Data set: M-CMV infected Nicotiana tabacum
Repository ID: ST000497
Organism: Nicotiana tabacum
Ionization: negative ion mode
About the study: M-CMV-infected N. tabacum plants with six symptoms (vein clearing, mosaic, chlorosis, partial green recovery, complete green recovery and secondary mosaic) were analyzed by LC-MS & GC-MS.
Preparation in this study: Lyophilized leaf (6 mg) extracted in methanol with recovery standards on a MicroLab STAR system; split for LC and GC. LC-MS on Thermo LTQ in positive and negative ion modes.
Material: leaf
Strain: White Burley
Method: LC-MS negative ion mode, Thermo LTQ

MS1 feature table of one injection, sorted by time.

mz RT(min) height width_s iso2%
359.2 1.42 7.0e2 2 -
437.1 1.43 2.5e3 2 -
235.0 1.43 2.1e3 2 -
240.1 1.43 7.8e2 2 -
358.2 1.43 7.2e2 3 -
300.2 1.43 6.6e2 3 -
210.2 1.44 2.1e3 2 -
314.5 1.44 5.9e2 3 -
317.8 1.44 5.7e2 3 -
474.4 1.44 5.1e2 2 -
421.2 1.44 3.4e3 1 -
382.3 1.44 2.3e3 2 -
293.1 1.44 2.3e3 3 -
422.1 1.44 7.6e2 4 -
371.2 1.44 6.8e2 3 -
384.2 1.44 5.7e2 3 -
386.0 1.45 2.2e3 2 23
665.0 1.45 1.1e3 3 -
460.1 1.45 8.4e2 3 -
376.2 1.45 7.0e2 2 -
343.1 1.46 3.5e3 2 -
277.1 1.47 6.4e2 6 -
706.8 1.47 5.4e2 2 -
258.0 1.48 5.1e3 2 -
305.1 1.48 1.5e3 3 -
353.0 1.49 1.1e3 3 -
176.1 1.49 9.7e2 3 -
516.3 1.49 5.2e2 5 -
302.1 1.49 2.2e3 3 -
634.2 1.49 9.0e2 2 -
293.1 1.50 1.9e3 2 -
285.1 1.50 1.4e3 2 -
242.3 1.50 1.0e3 10 -
245.1 1.51 2.0e3 2 -
515.2 1.51 1.8e3 2 -
239.1 1.51 1.3e3 3 -
335.2 1.51 1.1e3 3 -
188.1 1.51 9.7e2 3 -
499.9 1.51 7.4e2 4 -
444.3 1.52 7.2e2 3 -
